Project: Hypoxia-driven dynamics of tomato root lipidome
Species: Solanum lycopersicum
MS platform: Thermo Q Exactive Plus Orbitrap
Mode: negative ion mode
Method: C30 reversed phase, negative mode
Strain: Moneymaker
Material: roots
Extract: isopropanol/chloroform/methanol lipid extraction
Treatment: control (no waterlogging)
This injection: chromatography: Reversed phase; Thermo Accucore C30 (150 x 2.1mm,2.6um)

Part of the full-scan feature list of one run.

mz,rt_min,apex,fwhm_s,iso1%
130.9278,31.97,1.5e5,48,-
300.9199,31.97,7.6e4,137,-
128.9273,31.97,6.9e4,52,-
338.8577,31.97,6.7e4,45,-
115.8788,31.97,5.6e4,52,-
115.9236,31.97,5.4e4,29,-
156.9800,32.00,5.1e5,47,-
413.8966,32.00,3.9e5,63,-
319.8172,32.00,2.6e5,44,-
149.9358,32.00,2.5e5,50,-
483.1957,32.00,1.9e5,47,-
258.9009,32.00,1.6e5,39,-
333.8560,32.00,1.2e5,35,-
319.8728,32.00,1.1e5,47,-
134.9206,32.00,9.1e4,50,-
235.0847,32.00,8.2e4,47,-
241.8564,32.00,7.6e4,47,-
214.9088,32.00,7.4e4,47,-
150.8885,32.00,5.9e4,58,-
263.7723,32.00,5.5e4,24,-
228.9055,32.02,3.0e5,47,-
643.1788,32.02,1.9e5,47,-
261.9142,32.02,1.0e5,48,-
101.9227,32.02,8.4e4,47,-
113.9249,32.05,3.9e5,44,-
192.9282,32.05,3.9e5,52,-
113.0231,32.05,3.8e5,16,-
165.8364,32.05,1.1e5,48,-
243.9530,32.05,7.4e4,53,-
115.9597,32.05,6.2e4,37,-
159.0391,32.05,5.8e4,35,-
159.9819,32.05,5.4e4,52,-
299.9193,32.08,5.0e5,390,-
118.9229,32.08,3.3e5,52,-
133.9224,32.08,3.2e5,50,-
112.9802,32.08,3.0e5,35,-
160.9174,32.08,2.6e5,48,-
118.9256,32.08,2.4e5,50,-
321.8142,32.08,2.3e5,45,-
227.9816,32.08,1.6e5,613,-
334.8549,32.08,1.3e5,39,-
112.9977,32.08,1.0e5,18,-
135.8936,32.08,8.5e4,48,-
332.8553,32.08,8.1e4,31,-
396.8911,32.08,7.7e4,47,-
160.9901,32.08,7.3e4,48,-
484.1983,32.08,6.5e4,53,-
115.9148,32.08,5.9e4,14,-
346.9096,32.08,5.8e4,45,-
142.9279,32.11,2.2e5,52,-
145.9301,32.11,1.5e5,58,-
131.9144,32.11,1.2e5,48,-
200.8583,32.11,1.0e5,39,-
112.9720,32.11,7.1e4,27,-
118.9315,32.11,7.1e4,45,-
411.9020,32.11,6.3e4,35,-
115.9406,32.11,6.3e4,44,-
311.2230,32.11,6.2e4,69,-
460.8873,32.11,5.7e4,47,-
330.8571,32.13,1.1e5,40,-
335.8563,32.13,8.2e4,42,-
117.9236,32.13,7.6e4,48,-
597.1889,32.16,3.7e5,58,-
136.8905,32.16,1.8e5,50,-
118.9352,32.16,1.1e5,48,-
459.8865,32.19,1.5e5,52,-
323.8113,32.19,8.7e4,42,-
527.8738,32.21,2.2e5,50,-
294.9504,32.24,2.8e5,48,-
353.2125,32.24,2.5e5,675,-
598.1915,32.24,1.5e5,55,35
644.1809,32.24,9.8e4,42,39
226.9630,32.27,1.1e5,48,-
158.8921,32.27,8.0e4,23,-
112.9803,32.32,3.0e5,26,-
583.1363,32.37,8.6e4,42,-
194.0816,32.40,3.6e5,817,-
158.8921,32.54,9.3e4,11,-
113.0238,32.56,2.8e5,10,-
368.9617,32.56,7.7e4,219,-
397.1633,32.56,6.4e4,133,-
207.1386,32.59,3.1e5,653,-
158.8921,32.64,8.9e4,18,-
112.9802,32.67,3.3e5,57,-
112.9453,32.67,3.1e5,34,-
112.9721,32.67,6.0e4,37,-
407.1690,32.72,2.2e5,462,29
112.9975,32.72,9.7e4,39,-
152.9948,32.75,7.7e4,55,-
422.1856,32.81,5.5e4,97,-
132.9222,32.91,5.3e5,8,-
395.1663,32.91,8.7e4,359,-
113.0244,32.94,1.6e5,6,-
112.9718,32.94,6.3e4,15,-
179.0554,32.97,6.5e4,174,-
327.2543,33.00,6.3e4,251,-
158.8921,33.02,9.8e4,10,-
132.9223,33.05,5.3e5,6,-
323.0474,33.08,6.5e4,251,-
158.8921,33.10,1.0e5,16,-
177.0396,33.10,5.8e4,460,-
139.0389,33.10,5.7e4,859,-
113.0236,33.16,3.2e5,5,-
112.9804,33.16,3.1e5,28,-
151.0390,33.16,7.1e4,249,-
438.2095,33.21,2.9e5,438,-
656.3387,33.24,6.1e4,28,-
483.2116,33.27,1.4e5,383,-
132.9222,33.35,5.5e5,16,-
112.9805,33.35,3.2e5,24,-
112.9458,33.35,2.9e5,21,-
212.8453,33.37,6.2e4,74,-
158.8921,33.43,9.6e4,11,-
113.0230,33.48,3.9e5,19,-
209.8333,33.51,7.6e4,355,-
100.9322,33.56,4.8e5,58,-
132.9222,33.67,5.2e5,10,-
113.0237,33.67,3.6e5,10,-
112.9977,33.83,1.1e5,11,-
113.0230,33.86,3.8e5,18,-
112.9725,33.86,7.7e4,60,-
112.9966,33.91,8.3e4,16,-
205.8392,34.00,2.2e5,459,-
285.0318,34.05,5.9e4,221,-
112.9449,34.16,3.0e5,10,-
112.9802,34.21,3.3e5,36,-
103.0386,34.21,2.5e5,887,-
132.9223,34.24,5.5e5,29,-
100.9322,34.27,3.9e5,6,-
132.9223,34.35,4.9e5,6,-
112.9976,34.35,1.0e5,21,-
211.8458,34.35,5.5e4,58,-
158.8921,34.37,1.0e5,23,-
499.3644,34.37,5.4e4,239,-
193.0347,34.40,7.3e4,324,-
355.0738,34.40,6.4e4,261,-
113.0231,34.43,3.9e5,11,-
132.9223,34.48,4.7e5,24,-
100.9322,34.48,4.3e5,11,-
112.9806,34.48,3.1e5,37,-
453.2262,34.48,7.7e4,315,-
159.0289,34.48,6.9e4,114,-
112.9727,34.51,7.3e4,28,-
658.3364,34.56,5.7e4,161,-
112.9450,34.62,2.9e5,31,-
113.0242,34.62,1.4e5,10,-
112.9800,34.73,3.0e5,5,-
112.9801,34.94,3.2e5,19,-
497.2524,34.97,7.2e4,268,-
132.9223,35.02,4.7e5,62,-
112.9462,35.02,2.9e5,18,-
112.9810,35.05,2.6e5,19,-
112.9458,35.19,2.9e5,8,-
158.8922,35.24,1.0e5,29,-
112.9449,35.37,3.0e5,13,-
475.1795,35.43,7.0e4,243,-
172.9404,35.43,5.7e4,363,-
113.0230,35.46,4.2e5,55,-
112.9803,35.46,3.1e5,29,-
158.8922,35.51,1.2e5,18,-
112.9721,35.51,6.8e4,28,-
113.0230,35.70,3.8e5,28,-
112.9806,35.75,3.4e5,37,-
112.9975,35.75,1.0e5,32,-
112.9977,35.86,1.0e5,34,-
132.9223,35.92,4.5e5,13,-
158.8921,35.94,1.1e5,23,-
138.0185,36.00,4.2e5,128,-
125.0959,36.08,5.5e4,80,-
112.9872,36.10,5.5e5,16,-
112.9883,36.10,4.0e5,488,-
112.9892,36.10,3.3e5,15,-
112.9901,36.10,1.6e5,6,-
112.9804,36.19,3.1e5,37,-
132.9223,36.21,4.3e5,18,-
113.0237,36.21,3.9e5,8,-
158.8921,36.24,1.2e5,10,-
112.9465,36.27,1.9e5,10,-
112.9805,36.32,3.3e5,24,-
132.9222,36.38,3.9e5,7,-
112.9809,36.38,2.8e5,11,-
496.1892,36.38,9.5e4,240,-
113.0238,36.40,3.5e5,10,-
113.0227,36.46,3.7e5,10,-
132.9223,36.51,4.2e5,11,-
314.0973,36.51,1.0e5,360,-
112.9729,36.51,8.4e4,16,-
138.0185,36.54,4.4e5,80,-
112.9804,36.54,3.6e5,34,-
112.9451,36.54,3.1e5,42,-
112.9800,36.56,3.1e5,16,-
158.8921,36.56,1.2e5,19,-
112.9975,36.56,8.2e4,10,-
112.9460,36.62,2.9e5,10,-
500.2018,36.62,9.4e4,359,-
113.0235,36.65,4.2e5,13,-
112.9976,36.75,8.5e4,41,-
113.0228,36.78,3.8e5,23,-
225.8971,36.86,6.3e4,99,-
212.8453,36.86,5.9e4,19,-
